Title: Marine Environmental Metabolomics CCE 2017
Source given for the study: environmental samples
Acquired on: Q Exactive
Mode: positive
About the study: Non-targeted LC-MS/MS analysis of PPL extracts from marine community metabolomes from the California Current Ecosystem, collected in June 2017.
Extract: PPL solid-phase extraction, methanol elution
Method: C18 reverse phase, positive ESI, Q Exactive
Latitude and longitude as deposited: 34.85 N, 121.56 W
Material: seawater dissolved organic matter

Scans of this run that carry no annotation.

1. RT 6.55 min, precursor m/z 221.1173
|m/e|I(rel) %|
|---:|---:|
|83.0493|14.0|
|85.0285|38.1|
|137.0962|24.8|
|161.0963|100.0|
|163.0755|14.1|
|165.0548|55.6|
|203.1067|48.2|
|221.1172|15.8|

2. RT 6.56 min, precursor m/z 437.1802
|m/e|I(rel) %|
|---:|---:|
|171.1177|87.4|
|271.1321|79.4|
|281.1166|80.0|
|299.1281|85.8|
|313.1440|92.4|
|327.1223|100.0|
|359.1513|80.2|
|387.1439|79.5|
|405.1573|74.4|
|419.1651|82.4|

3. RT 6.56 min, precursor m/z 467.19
|m/e|I(rel) %|
|---:|---:|
|81.0337|36.6|
|141.0546|38.9|
|269.1168|38.4|
|297.1121|37.9|
|311.1270|39.2|
|329.1389|39.0|
|343.1544|40.5|
|357.1342|40.8|
|417.1535|42.1|
|467.1963|100.0|

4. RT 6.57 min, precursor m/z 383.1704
|m/e|I(rel) %|
|---:|---:|
|199.1116|74.7|
|227.1072|75.2|
|231.1015|74.6|
|245.1172|92.2|
|273.1119|73.7|
|287.1276|95.6|
|291.1230|65.7|
|305.1382|100.0|
|333.1343|78.1|
|351.1440|77.4|

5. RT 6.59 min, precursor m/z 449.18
|m/e|I(rel) %|
|---:|---:|
|145.1012|58.3|
|173.0965|61.2|
|223.1121|65.0|
|241.1230|61.8|
|297.1485|60.2|
|311.1271|74.2|
|371.1497|84.4|
|389.1620|59.3|
|417.1602|65.9|
|431.1671|100.0|

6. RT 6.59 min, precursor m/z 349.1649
|m/e|I(rel) %|
|---:|---:|
|173.0961|30.1|
|215.1071|27.6|
|229.1222|29.9|
|243.1375|34.2|
|271.1331|39.1|
|285.1484|38.0|
|289.1443|29.3|
|303.1589|37.7|
|331.1546|54.3|
|349.1654|100.0|

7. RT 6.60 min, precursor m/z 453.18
|m/e|I(rel) %|
|---:|---:|
|173.0961|15.5|
|213.0916|16.3|
|269.1171|20.5|
|297.1123|17.0|
|301.1070|16.2|
|315.1216|21.0|
|329.1389|19.8|
|375.1451|24.3|
|421.1529|18.3|
|453.1759|100.0|

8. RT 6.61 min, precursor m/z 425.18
|m/e|I(rel) %|
|---:|---:|
|227.1072|71.0|
|241.1225|71.2|
|255.1015|76.8|
|269.1175|78.6|
|287.1273|96.8|
|315.1224|69.1|
|329.1393|76.1|
|347.1503|100.0|
|389.1556|62.6|
|393.1543|61.9|

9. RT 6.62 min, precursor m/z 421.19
|m/e|I(rel) %|
|---:|---:|
|255.1376|24.8|
|283.1331|34.1|
|315.1585|25.6|
|325.1434|30.2|
|329.1382|24.6|
|343.1544|42.5|
|357.1708|29.1|
|389.1650|46.5|
|403.1770|43.7|
|421.1900|100.0|

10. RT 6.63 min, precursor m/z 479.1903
|m/e|I(rel) %|
|---:|---:|
|83.0493|72.8|
|119.0856|68.2|
|173.0961|76.3|
|199.1124|72.4|
|239.1065|84.1|
|281.1158|74.7|
|323.1270|77.1|
|341.1394|100.0|
|355.1549|76.4|
|383.1493|78.6|

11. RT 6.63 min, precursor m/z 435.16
|m/e|I(rel) %|
|---:|---:|
|223.1116|8.6|
|227.1068|7.8|
|297.1104|8.7|
|311.1635|8.8|
|329.1374|9.7|
|357.1317|10.2|
|399.1800|7.8|
|403.1348|11.0|
|417.1929|8.4|
|435.1615|100.0|

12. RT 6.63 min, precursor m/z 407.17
|m/e|I(rel) %|
|---:|---:|
|227.1065|16.0|
|241.1222|17.8|
|283.1329|17.9|
|315.1234|15.1|
|329.1378|21.6|
|343.1543|16.3|
|347.1500|16.9|
|375.1460|23.2|
|389.1551|19.0|
|407.1692|100.0|

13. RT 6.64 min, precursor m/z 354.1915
|m/e|I(rel) %|
|---:|---:|
|80.0497|18.7|
|88.0394|40.1|
|95.0856|33.3|
|175.1119|14.8|
|202.1227|25.5|
|203.1068|16.2|
|234.1490|17.4|
|262.1438|23.5|
|294.1697|82.2|
|354.1928|100.0|

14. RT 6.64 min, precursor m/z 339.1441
|m/e|I(rel) %|
|---:|---:|
|173.0968|41.3|
|191.1067|39.8|
|201.0911|40.1|
|215.1074|40.4|
|219.1017|46.0|
|233.1182|38.8|
|247.0968|38.8|
|261.1117|53.9|
|307.1182|37.8|
|339.1429|100.0|

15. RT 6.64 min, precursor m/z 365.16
|m/e|I(rel) %|
|---:|---:|
|199.1116|28.3|
|227.1075|32.5|
|241.1224|26.0|
|245.1167|27.6|
|287.1276|43.1|
|305.1381|29.2|
|319.1537|30.1|
|333.1373|29.8|
|347.1492|34.1|
|365.1593|100.0|

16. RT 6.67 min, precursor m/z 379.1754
|m/e|I(rel) %|
|---:|---:|
|173.0961|31.7|
|227.1062|36.8|
|241.1228|40.3|
|255.1378|33.8|
|283.1338|34.6|
|301.1434|47.0|
|315.1587|44.5|
|329.1388|31.6|
|361.1654|54.1|
|379.1761|100.0|

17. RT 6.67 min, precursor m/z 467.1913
|m/e|I(rel) %|
|---:|---:|
|269.1168|92.7|
|283.1328|94.2|
|311.1270|86.5|
|315.1217|100.0|
|329.1392|85.9|
|343.1541|89.4|
|371.1490|97.3|
|389.1580|76.5|
|417.1550|85.3|
|447.3468|74.1|

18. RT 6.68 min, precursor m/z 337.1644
|m/e|I(rel) %|
|---:|---:|
|171.1172|59.2|
|213.1275|54.5|
|217.1221|65.2|
|231.1374|60.3|
|245.1540|52.7|
|259.1331|71.1|
|273.1485|66.2|
|291.1588|55.4|
|319.1538|96.2|
|337.1643|100.0|

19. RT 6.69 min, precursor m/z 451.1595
|m/e|I(rel) %|
|---:|---:|
|253.1229|74.3|
|267.1379|72.2|
|295.1326|68.3|
|299.1276|70.3|
|327.1596|70.0|
|355.1546|100.0|
|373.1664|89.6|
|419.1224|90.0|
|419.1737|75.5|
|447.3469|68.5|

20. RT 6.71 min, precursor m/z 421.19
|m/e|I(rel) %|
|---:|---:|
|173.0966|22.4|
|241.1225|23.1|
|283.0963|22.6|
|297.1480|22.3|
|315.1595|22.5|
|325.1440|34.8|
|343.1548|30.4|
|389.1640|44.8|
|403.1735|31.1|
|421.1898|100.0|

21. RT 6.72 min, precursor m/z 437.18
|m/e|I(rel) %|
|---:|---:|
|211.1128|62.6|
|215.1073|56.0|
|239.1073|74.3|
|253.1236|62.8|
|299.1274|64.6|
|313.1433|72.2|
|327.1219|70.4|
|359.1495|100.0|
|387.1429|58.2|
|405.1546|62.4|

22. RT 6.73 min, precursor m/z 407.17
|m/e|I(rel) %|
|---:|---:|
|241.1229|22.2|
|255.1377|13.6|
|269.1165|17.6|
|283.1325|20.2|
|329.1385|23.5|
|343.1548|16.2|
|375.1458|18.7|
|389.1543|19.3|
|389.2052|14.5|
|407.1689|100.0|

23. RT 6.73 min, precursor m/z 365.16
|m/e|I(rel) %|
|---:|---:|
|157.1013|28.0|
|227.1071|35.3|
|245.1170|28.9|
|259.1330|27.2|
|287.1275|40.2|
|305.1383|32.8|
|319.1542|27.4|
|333.1336|27.7|
|347.1503|34.9|
|365.1593|100.0|

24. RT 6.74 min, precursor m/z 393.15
|m/e|I(rel) %|
|---:|---:|
|227.1068|18.5|
|269.1176|13.5|
|287.1259|16.3|
|315.1204|17.5|
|315.1572|13.7|
|333.1317|14.0|
|361.1259|16.1|
|375.1394|13.6|
|375.1817|15.8|
|393.1508|100.0|

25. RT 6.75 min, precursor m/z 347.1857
|m/e|I(rel) %|
|---:|---:|
|201.1279|43.8|
|227.1074|39.0|
|229.1226|42.5|
|241.1229|45.3|
|269.1536|55.2|
|283.1683|51.0|
|287.1639|42.4|
|301.1435|42.5|
|329.1746|65.5|
|347.1854|100.0|

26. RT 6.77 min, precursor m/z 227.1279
|m/e|I(rel) %|
|---:|---:|
|85.0285|49.3|
|107.0856|26.1|
|109.0648|31.4|
|111.0806|24.6|
|135.0804|57.0|
|141.0910|22.7|
|149.0962|100.0|
|167.1068|31.6|
|177.0911|66.5|
|195.1017|50.3|

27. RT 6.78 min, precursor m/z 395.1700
|m/e|I(rel) %|
|---:|---:|
|229.1222|35.2|
|257.1173|42.5|
|271.1321|38.0|
|285.1123|29.5|
|299.1274|34.9|
|317.1384|48.3|
|345.1344|35.4|
|363.1456|37.1|
|377.1584|36.3|
|395.1684|100.0|

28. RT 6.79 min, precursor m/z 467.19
|m/e|I(rel) %|
|---:|---:|
|269.1161|65.0|
|297.1114|70.1|
|311.1277|93.1|
|315.1229|75.0|
|339.1230|69.1|
|357.1330|100.0|
|375.1454|66.0|
|389.1597|76.6|
|417.1550|74.2|
|435.1692|80.4|

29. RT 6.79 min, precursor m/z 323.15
|m/e|I(rel) %|
|---:|---:|
|189.0909|39.5|
|203.1069|63.5|
|217.1227|59.4|
|231.1013|37.1|
|245.1168|71.8|
|259.1323|43.8|
|263.1268|44.4|
|277.1435|41.5|
|305.1740|41.2|
|323.1470|100.0|

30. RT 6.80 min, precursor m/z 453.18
|m/e|I(rel) %|
|---:|---:|
|241.1223|12.6|
|269.1169|15.2|
|297.1109|14.5|
|315.1235|15.9|
|329.1393|15.2|
|343.1176|16.9|
|403.1328|16.6|
|421.1501|13.8|
|447.3466|14.2|
|453.1756|100.0|

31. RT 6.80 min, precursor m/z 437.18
|m/e|I(rel) %|
|---:|---:|
|239.1070|83.6|
|253.1237|84.3|
|257.1154|74.2|
|299.1274|82.0|
|313.1432|100.0|
|327.1216|80.4|
|359.1489|96.0|
|387.1419|74.4|
|405.1586|87.9|
|419.1675|95.4|

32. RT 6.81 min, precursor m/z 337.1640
|m/e|I(rel) %|
|---:|---:|
|157.1013|47.8|
|171.1165|47.8|
|217.0861|45.8|
|231.1384|57.5|
|245.1160|45.3|
|259.1329|70.3|
|273.1486|74.4|
|291.1594|57.0|
|319.1541|88.7|
|337.1642|100.0|

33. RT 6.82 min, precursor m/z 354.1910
|m/e|I(rel) %|
|---:|---:|
|80.0497|23.5|
|88.0394|41.3|
|95.0856|31.9|
|175.1121|15.9|
|202.1227|25.9|
|203.1063|15.2|
|234.1489|19.6|
|262.1435|27.1|
|294.1695|81.0|
|354.1921|100.0|

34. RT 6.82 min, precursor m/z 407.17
|m/e|I(rel) %|
|---:|---:|
|241.1215|14.6|
|301.1430|19.4|
|311.1274|16.8|
|315.1227|14.2|
|329.1386|22.7|
|343.1540|14.1|
|347.1491|15.8|
|375.1457|21.5|
|389.1539|14.2|
|407.1689|100.0|

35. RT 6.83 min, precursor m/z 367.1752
|m/e|I(rel) %|
|---:|---:|
|215.1070|85.2|
|229.1219|91.3|
|243.1018|71.6|
|243.1378|90.8|
|257.1161|74.6|
|271.1337|71.0|
|289.1057|76.5|
|289.1419|100.0|
|349.1633|78.3|
|367.1738|86.1|

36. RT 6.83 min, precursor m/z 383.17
|m/e|I(rel) %|
|---:|---:|
|185.0965|58.2|
|217.1222|60.8|
|231.1006|59.8|
|245.1175|68.2|
|273.1118|62.4|
|287.1275|67.3|
|291.1226|60.2|
|305.1376|100.0|
|333.1319|61.7|
|351.1452|52.9|

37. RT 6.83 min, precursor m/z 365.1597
|m/e|I(rel) %|
|---:|---:|
|227.1066|34.4|
|241.1229|34.1|
|245.1168|29.2|
|259.1328|31.0|
|273.1125|27.8|
|287.1281|33.6|
|301.1428|31.0|
|347.1465|31.9|
|347.1866|29.8|
|365.1590|100.0|

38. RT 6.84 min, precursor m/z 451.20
|m/e|I(rel) %|
|---:|---:|
|253.1221|33.4|
|267.1367|43.3|
|313.1427|35.1|
|341.1380|32.7|
|355.1544|36.2|
|373.1278|34.5|
|373.1653|31.3|
|401.1632|38.5|
|433.1890|31.5|
|451.2032|100.0|

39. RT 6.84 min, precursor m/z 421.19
|m/e|I(rel) %|
|---:|---:|
|255.1023|22.4|
|311.1270|21.7|
|315.1578|23.6|
|325.1430|21.7|
|343.1548|30.0|
|371.1491|21.8|
|375.1821|25.6|
|389.1668|24.5|
|403.1771|26.4|
|421.1890|100.0|

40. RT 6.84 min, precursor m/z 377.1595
|m/e|I(rel) %|
|---:|---:|
|211.1123|18.6|
|215.1069|16.6|
|243.1014|18.9|
|257.1170|27.6|
|271.1324|16.5|
|285.1125|18.0|
|299.1324|17.7|
|313.1432|20.6|
|359.1490|50.0|
|377.1583|100.0|

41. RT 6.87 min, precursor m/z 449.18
|m/e|I(rel) %|
|---:|---:|
|283.1325|11.1|
|325.1440|9.9|
|329.1374|10.1|
|339.1603|8.4|
|353.1387|10.3|
|371.1502|10.3|
|399.1439|8.5|
|417.1551|14.2|
|431.1678|9.3|
|449.1843|100.0|

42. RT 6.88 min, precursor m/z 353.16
|m/e|I(rel) %|
|---:|---:|
|173.0963|11.4|
|187.1120|14.0|
|215.1070|18.0|
|233.1166|11.6|
|247.1331|13.0|
|261.1095|11.5|
|275.1275|19.0|
|293.1381|11.8|
|335.1475|12.5|
|353.1577|100.0|

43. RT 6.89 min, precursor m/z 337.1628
|m/e|I(rel) %|
|---:|---:|
|217.1223|8.3|
|231.1015|7.4|
|231.1381|7.4|
|245.1165|7.0|
|259.1321|8.9|
|273.1483|10.8|
|291.1587|6.5|
|301.1433|7.2|
|319.1539|12.7|
|337.1622|100.0|

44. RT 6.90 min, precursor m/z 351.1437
|m/e|I(rel) %|
|---:|---:|
|185.0962|24.2|
|213.0906|23.8|
|231.1012|24.1|
|245.1169|25.6|
|273.1135|23.4|
|273.1473|21.8|
|291.1224|20.3|
|319.1177|20.5|
|333.1690|24.5|
|351.1419|100.0|

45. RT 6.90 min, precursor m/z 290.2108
|m/e|I(rel) %|
|---:|---:|
|91.0542|100.0|
|105.0699|21.9|
|117.0698|94.3|
|129.0698|26.2|
|131.0855|99.3|
|143.0855|25.8|
|181.1011|24.9|
|237.1638|39.4|
|272.2004|31.2|
|290.2111|98.5|

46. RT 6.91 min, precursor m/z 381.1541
|m/e|I(rel) %|
|---:|---:|
|173.0962|28.0|
|201.0910|28.4|
|215.1069|30.6|
|229.1225|24.6|
|243.1009|29.8|
|271.0974|24.1|
|285.1481|24.0|
|303.1219|33.7|
|363.1819|25.3|
|381.1524|100.0|

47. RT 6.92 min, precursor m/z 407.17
|m/e|I(rel) %|
|---:|---:|
|241.1237|16.3|
|269.1172|19.3|
|283.1327|14.8|
|311.1266|19.1|
|315.1216|15.2|
|329.1378|21.8|
|343.1535|16.7|
|361.1618|14.3|
|375.1450|26.0|
|407.1686|100.0|

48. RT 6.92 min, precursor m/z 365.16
|m/e|I(rel) %|
|---:|---:|
|199.1118|32.9|
|227.1062|30.8|
|241.1230|28.3|
|245.1172|30.0|
|259.1328|39.2|
|287.1274|37.6|
|305.1382|36.5|
|347.1476|30.9|
|347.1851|28.2|
|365.1582|100.0|

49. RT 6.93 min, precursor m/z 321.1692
|m/e|I(rel) %|
|---:|---:|
|93.0700|26.2|
|95.0491|21.7|
|95.0856|18.7|
|97.0648|19.8|
|111.0805|43.8|
|139.0754|100.0|
|157.0861|78.7|
|165.0913|16.8|
|303.1587|25.0|
|321.1693|33.7|

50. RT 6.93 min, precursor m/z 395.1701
|m/e|I(rel) %|
|---:|---:|
|229.1228|35.5|
|257.1174|32.2|
|271.1328|32.0|
|285.1125|33.5|
|299.1273|41.6|
|303.1228|31.7|
|317.1383|47.1|
|363.1427|33.8|
|377.1570|32.8|
|395.1689|100.0|

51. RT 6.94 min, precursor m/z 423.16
|m/e|I(rel) %|
|---:|---:|
|239.1081|11.9|
|257.1164|12.8|
|271.1317|12.4|
|285.1117|18.0|
|313.1111|14.2|
|313.1423|12.3|
|327.1589|13.2|
|345.1329|12.8|
|391.1370|17.0|
|423.1620|100.0|

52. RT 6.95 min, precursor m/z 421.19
|m/e|I(rel) %|
|---:|---:|
|241.1231|31.8|
|255.1382|31.3|
|269.1173|34.4|
|283.1328|43.5|
|297.1479|43.9|
|343.1548|50.9|
|357.1688|31.2|
|389.1223|30.0|
|403.1746|30.9|
|421.1903|100.0|

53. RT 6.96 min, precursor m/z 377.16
|m/e|I(rel) %|
|---:|---:|
|143.0858|13.0|
|271.1329|13.8|
|299.1294|12.9|
|299.1614|12.3|
|317.1378|15.2|
|331.1537|17.1|
|345.1340|15.9|
|359.1487|19.6|
|359.1865|17.5|
|377.1584|100.0|

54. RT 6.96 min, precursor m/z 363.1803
|m/e|I(rel) %|
|---:|---:|
|229.1222|35.9|
|243.1375|32.3|
|257.1533|36.2|
|285.1118|37.9|
|285.1486|41.4|
|299.1635|39.0|
|303.1601|32.6|
|317.1753|29.7|
|345.1699|60.2|
|363.1806|100.0|

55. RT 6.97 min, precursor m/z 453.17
|m/e|I(rel) %|
|---:|---:|
|227.1068|15.2|
|255.1375|15.6|
|269.1164|19.3|
|297.1118|15.1|
|301.1431|15.4|
|315.1225|19.8|
|329.1386|15.4|
|375.1414|17.8|
|389.1617|14.4|
|453.1757|100.0|

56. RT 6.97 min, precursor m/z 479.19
|m/e|I(rel) %|
|---:|---:|
|95.0492|9.7|
|107.0856|9.8|
|119.0859|10.7|
|253.1218|10.6|
|299.1247|8.1|
|323.1294|12.1|
|341.1371|12.4|
|355.1558|11.4|
|447.1679|15.0|
|479.1898|100.0|

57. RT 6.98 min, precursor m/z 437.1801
|m/e|I(rel) %|
|---:|---:|
|239.1073|81.7|
|271.1319|64.6|
|281.1174|73.2|
|299.1279|88.4|
|313.1427|95.8|
|331.1536|64.6|
|345.1336|68.2|
|359.1487|72.0|
|405.1547|100.0|
|419.1692|67.9|

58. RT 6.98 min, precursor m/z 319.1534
|m/e|I(rel) %|
|---:|---:|
|199.1117|34.6|
|213.1273|42.3|
|241.1222|68.0|
|255.1376|70.2|
|259.0947|24.9|
|259.1329|41.7|
|273.1481|27.7|
|283.1330|30.2|
|301.1433|100.0|
|319.1536|71.7|

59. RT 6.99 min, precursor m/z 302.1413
|m/e|I(rel) %|
|---:|---:|
|79.0544|21.7|
|93.0699|63.1|
|107.0855|31.6|
|126.0220|96.2|
|133.1013|21.2|
|135.1168|83.1|
|149.1325|36.1|
|159.1170|28.2|
|177.1275|100.0|
|302.1418|35.0|

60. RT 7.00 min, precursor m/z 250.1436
|m/e|I(rel) %|
|---:|---:|
|97.0648|17.2|
|134.0964|6.0|
|148.1118|2.6|
|162.0914|8.3|
|162.1277|6.3|
|172.1120|3.8|
|176.1063|2.0|
|190.1226|35.9|
|191.1305|5.5|
|250.1437|100.0|

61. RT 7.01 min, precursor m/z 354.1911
|m/e|I(rel) %|
|---:|---:|
|80.0496|21.2|
|88.0394|42.8|
|95.0855|32.7|
|175.1118|16.5|
|202.1224|23.4|
|203.1069|13.9|
|234.1489|19.7|
|262.1436|23.3|
|294.1693|81.0|
|354.1921|100.0|

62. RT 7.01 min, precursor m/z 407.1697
|m/e|I(rel) %|
|---:|---:|
|227.1064|12.1|
|241.1222|14.7|
|269.1171|15.9|
|283.1323|12.5|
|311.1265|12.7|
|329.1386|14.7|
|357.1336|12.6|
|375.1438|18.8|
|389.1555|14.1|
|407.1690|100.0|

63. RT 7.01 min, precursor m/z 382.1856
|m/e|I(rel) %|
|---:|---:|
|95.0856|100.0|
|145.1011|59.0|
|157.1016|42.9|
|185.0966|42.5|
|201.0911|47.2|
|217.1228|41.8|
|262.1435|92.1|
|276.1584|90.6|
|294.1696|42.0|
|336.1812|82.3|

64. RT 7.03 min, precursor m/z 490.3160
|m/e|I(rel) %|
|---:|---:|
|93.0699|4.8|
|110.0965|81.1|
|416.3166|8.1|
|472.3064|36.1|
|490.3169|100.0|

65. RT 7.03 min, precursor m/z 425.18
|m/e|I(rel) %|
|---:|---:|
|227.1079|66.9|
|241.1228|60.3|
|269.1173|75.6|
|273.1097|58.7|
|287.1276|89.0|
|301.1425|62.7|
|315.1218|84.0|
|329.1376|62.5|
|347.1493|100.0|
|375.1423|82.7|

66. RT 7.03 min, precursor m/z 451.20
|m/e|I(rel) %|
|---:|---:|
|239.1071|33.7|
|295.1320|43.3|
|299.1270|42.4|
|313.1426|38.6|
|327.1226|36.6|
|327.1591|36.4|
|341.1385|40.2|
|355.1544|40.1|
|373.1667|48.3|
|451.2045|100.0|

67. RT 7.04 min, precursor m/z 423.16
|m/e|I(rel) %|
|---:|---:|
|285.1115|16.8|
|285.1477|11.3|
|299.1269|10.9|
|299.1636|11.9|
|313.1058|11.4|
|327.1583|14.8|
|345.1320|12.8|
|345.1694|13.4|
|391.1361|14.8|
|423.1623|100.0|

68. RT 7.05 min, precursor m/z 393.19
|m/e|I(rel) %|
|---:|---:|
|227.1068|79.6|
|269.1192|61.5|
|269.1514|73.7|
|287.1276|90.3|
|297.1483|75.1|
|315.1593|82.0|
|329.1750|64.0|
|347.1872|63.6|
|375.1808|100.0|
|393.1916|91.9|

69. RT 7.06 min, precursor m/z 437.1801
|m/e|I(rel) %|
|---:|---:|
|229.1222|57.9|
|271.1321|55.8|
|285.1120|64.7|
|299.1285|63.6|
|313.1428|63.8|
|327.1231|100.0|
|359.1486|87.2|
|377.1601|59.3|
|405.1527|70.9|
|419.1711|58.9|

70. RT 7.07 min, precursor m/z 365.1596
|m/e|I(rel) %|
|---:|---:|
|157.1015|22.6|
|227.1062|25.5|
|241.1221|24.9|
|245.1166|26.2|
|259.1319|22.1|
|287.1276|29.5|
|305.1413|32.1|
|333.1349|23.0|
|347.1487|30.1|
|365.1584|100.0|

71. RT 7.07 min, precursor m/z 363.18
|m/e|I(rel) %|
|---:|---:|
|271.1326|36.6|
|271.1662|33.6|
|285.1483|63.6|
|299.1638|35.3|
|303.1229|33.9|
|303.1585|37.8|
|317.1745|35.0|
|327.1593|33.2|
|345.1704|46.0|
|363.1809|100.0|

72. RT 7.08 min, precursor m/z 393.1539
|m/e|I(rel) %|
|---:|---:|
|241.1226|13.5|
|255.1012|11.8|
|255.1389|12.5|
|269.1541|11.4|
|315.1219|16.0|
|315.1587|16.0|
|361.1257|15.1|
|375.1379|11.1|
|375.1838|11.6|
|393.1522|100.0|

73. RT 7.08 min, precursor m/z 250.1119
|m/e|I(rel) %|
|---:|---:|
|134.0461|4.2|
|182.0495|100.0|
|194.0495|14.8|
|250.1120|53.2|

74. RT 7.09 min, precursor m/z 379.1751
|m/e|I(rel) %|
|---:|---:|
|241.1225|41.8|
|255.1379|39.2|
|283.1331|33.5|
|287.1276|32.0|
|301.1429|58.1|
|315.1581|42.5|
|329.1387|32.8|
|333.1699|34.5|
|361.1652|50.3|
|379.1754|100.0|

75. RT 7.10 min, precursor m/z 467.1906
|m/e|I(rel) %|
|---:|---:|
|211.1120|9.3|
|269.1170|8.8|
|283.1329|11.2|
|311.1273|12.9|
|315.1224|9.7|
|329.1385|11.0|
|357.1332|9.6|
|389.1599|9.3|
|417.1554|10.2|
|467.1971|100.0|

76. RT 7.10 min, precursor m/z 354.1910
|m/e|I(rel) %|
|---:|---:|
|80.0497|24.6|
|88.0394|45.6|
|95.0855|30.7|
|175.1116|16.9|
|202.1225|25.9|
|203.1067|19.5|
|234.1489|18.0|
|262.1438|27.8|
|294.1695|80.0|
|354.1916|100.0|

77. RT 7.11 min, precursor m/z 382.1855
|m/e|I(rel) %|
|---:|---:|
|95.0855|100.0|
|145.1011|63.3|
|201.0909|51.2|
|217.1226|45.9|
|262.1436|93.9|
|276.1591|94.2|
|294.1694|50.8|
|336.1808|72.8|
|365.1585|56.0|
|382.1902|46.7|

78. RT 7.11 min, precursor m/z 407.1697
|m/e|I(rel) %|
|---:|---:|
|227.1067|13.3|
|269.1166|14.9|
|283.1323|14.4|
|287.1281|14.1|
|301.1432|17.7|
|329.1383|20.3|
|357.1326|12.7|
|375.1426|16.9|
|389.1531|12.7|
|407.1691|100.0|

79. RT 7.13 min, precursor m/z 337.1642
|m/e|I(rel) %|
|---:|---:|
|97.0285|29.4|
|151.0753|37.9|
|189.1274|24.9|
|199.1119|19.6|
|207.1380|20.4|
|217.1222|20.9|
|235.1329|100.0|
|259.1328|22.8|
|319.1537|23.6|
|337.1629|37.5|

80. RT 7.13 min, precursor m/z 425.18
|m/e|I(rel) %|
|---:|---:|
|241.1226|43.9|
|255.1013|34.0|
|269.1171|44.3|
|287.1276|38.3|
|301.1066|42.1|
|315.1217|49.9|
|333.1337|40.7|
|347.1494|49.0|
|375.1445|37.9|
|425.1809|100.0|

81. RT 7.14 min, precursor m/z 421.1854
|m/e|I(rel) %|
|---:|---:|
|269.1525|22.1|
|283.1320|25.3|
|297.1474|26.0|
|301.1432|18.8|
|311.1274|21.2|
|343.1550|31.0|
|361.1653|23.9|
|389.1626|23.5|
|403.1733|30.1|
|421.1891|100.0|

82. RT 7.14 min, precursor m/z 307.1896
|m/e|I(rel) %|
|---:|---:|
|131.0860|38.8|
|145.1013|46.7|
|151.0755|100.0|
|187.1120|46.5|
|189.1274|43.5|
|207.1383|39.4|
|229.1225|45.1|
|233.1178|39.2|
|289.1796|63.3|
|307.1900|82.7|

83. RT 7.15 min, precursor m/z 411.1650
|m/e|I(rel) %|
|---:|---:|
|185.0961|25.3|
|245.1174|24.6|
|255.1023|24.7|
|273.1118|32.6|
|301.1427|24.5|
|315.1584|28.2|
|319.1182|27.5|
|333.1334|32.8|
|379.1339|27.0|
|411.1628|100.0|

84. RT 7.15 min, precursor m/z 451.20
|m/e|I(rel) %|
|---:|---:|
|133.1013|22.9|
|267.1381|21.5|
|295.1311|22.2|
|313.1425|29.3|
|327.1586|22.5|
|401.1617|21.0|
|419.1719|21.7|
|433.1870|22.8|
|447.3483|21.3|
|451.2018|100.0|

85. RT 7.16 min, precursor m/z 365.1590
|m/e|I(rel) %|
|---:|---:|
|83.0494|25.5|
|107.0854|28.0|
|135.0805|42.1|
|153.0911|26.3|
|199.1115|31.0|
|227.1071|27.7|
|245.1175|28.1|
|259.1336|26.0|
|287.1275|39.7|
|365.1578|100.0|

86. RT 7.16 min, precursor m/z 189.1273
|m/e|I(rel) %|
|---:|---:|
|105.0699|5.0|
|119.0856|8.8|
|145.1012|18.3|
|147.0804|4.4|
|147.1168|15.7|
|156.0935|26.4|
|159.1170|13.2|
|171.1169|61.3|
|174.1039|5.4|
|189.1274|100.0|

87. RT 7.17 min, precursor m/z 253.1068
|m/e|I(rel) %|
|---:|---:|
|119.0855|41.3|
|139.0754|33.3|
|147.0804|35.5|
|151.0756|39.6|
|165.0909|34.7|
|179.0705|93.5|
|179.1065|41.4|
|193.0860|66.2|
|221.1169|32.2|
|225.1120|100.0|

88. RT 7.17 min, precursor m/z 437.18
|m/e|I(rel) %|
|---:|---:|
|119.0856|75.7|
|213.0910|70.3|
|239.1063|76.3|
|271.1326|82.7|
|285.1118|86.0|
|299.1277|88.4|
|313.1432|80.3|
|341.1389|96.7|
|359.1485|87.8|
|405.1565|100.0|

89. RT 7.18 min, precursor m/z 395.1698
|m/e|I(rel) %|
|---:|---:|
|229.1227|33.2|
|257.1169|35.4|
|271.1326|33.7|
|285.1121|32.4|
|303.1223|27.3|
|317.1383|48.4|
|345.1343|27.3|
|363.1446|34.0|
|377.1568|28.4|
|395.1682|100.0|

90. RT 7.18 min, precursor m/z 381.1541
|m/e|I(rel) %|
|---:|---:|
|215.1069|13.1|
|243.1017|11.0|
|285.1474|10.3|
|289.1065|10.3|
|303.1217|14.7|
|303.1583|13.6|
|345.1692|10.5|
|349.1275|11.6|
|363.1806|10.9|
|381.1518|100.0|

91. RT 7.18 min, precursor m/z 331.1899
|m/e|I(rel) %|
|---:|---:|
|149.0960|5.6|
|157.1010|6.9|
|159.1169|8.9|
|211.1128|6.0|
|234.1617|9.1|
|257.1167|7.8|
|275.1276|5.9|
|313.1436|5.9|
|313.1793|18.7|
|331.1902|100.0|

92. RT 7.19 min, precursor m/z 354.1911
|m/e|I(rel) %|
|---:|---:|
|80.0496|18.7|
|88.0394|32.8|
|95.0855|27.3|
|175.1119|14.5|
|202.1226|22.2|
|203.1069|13.7|
|234.1489|16.8|
|262.1435|23.1|
|294.1693|73.5|
|354.1921|100.0|

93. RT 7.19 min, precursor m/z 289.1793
|m/e|I(rel) %|
|---:|---:|
|85.0649|13.8|
|185.1325|14.2|
|187.1117|16.1|
|189.1272|16.5|
|213.1274|23.5|
|219.1379|16.2|
|229.1581|24.7|
|231.1381|82.7|
|271.1691|39.7|
|289.1796|100.0|

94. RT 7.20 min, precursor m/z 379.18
|m/e|I(rel) %|
|---:|---:|
|227.1074|36.4|
|241.1225|47.5|
|255.1379|40.8|
|259.1329|36.5|
|273.1481|37.8|
|301.1428|58.5|
|319.1546|36.8|
|347.1499|45.2|
|361.1656|43.9|
|379.1746|100.0|

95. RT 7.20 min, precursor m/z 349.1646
|m/e|I(rel) %|
|---:|---:|
|119.0854|29.8|
|229.0861|22.0|
|229.1220|27.7|
|243.1379|48.4|
|271.1326|34.0|
|285.1479|22.5|
|289.1429|22.9|
|303.1586|38.0|
|331.1533|37.0|
|349.1643|100.0|

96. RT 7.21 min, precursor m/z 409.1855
|m/e|I(rel) %|
|---:|---:|
|211.1111|65.4|
|257.1149|71.5|
|271.1298|60.5|
|285.1451|63.1|
|299.1246|75.1|
|313.1404|72.5|
|331.1508|100.0|
|365.1563|67.4|
|377.1612|66.5|
|409.1850|80.9|

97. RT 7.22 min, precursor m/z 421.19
|m/e|I(rel) %|
|---:|---:|
|241.1223|23.2|
|255.1385|20.6|
|283.1331|25.9|
|297.1481|23.9|
|325.1431|24.9|
|343.1548|25.8|
|357.1703|21.8|
|389.1603|27.0|
|403.1747|22.1|
|421.1891|100.0|

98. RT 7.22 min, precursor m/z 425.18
|m/e|I(rel) %|
|---:|---:|
|173.0962|31.9|
|227.1073|33.4|
|245.1171|31.8|
|255.1025|30.7|
|301.1429|32.0|
|315.1216|40.1|
|333.1339|37.3|
|347.1497|33.9|
|393.1567|32.4|
|425.1810|100.0|

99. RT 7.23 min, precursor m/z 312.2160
|m/e|I(rel) %|
|---:|---:|
|79.0544|5.2|
|81.0700|100.0|
|84.0445|19.8|
|95.0855|28.5|
|116.0706|22.9|
|137.1327|7.9|
|144.0656|35.6|
|158.0812|8.5|
|159.0654|6.8|
|176.0918|48.9|

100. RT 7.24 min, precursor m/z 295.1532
|m/e|I(rel) %|
|---:|---:|
|153.0910|56.2|
|175.1115|32.9|
|177.0910|100.0|
|203.1065|81.3|
|205.0860|75.0|
|217.1221|34.1|
|221.1172|67.4|
|235.1327|38.6|
|237.1122|57.0|
|295.1533|66.3|
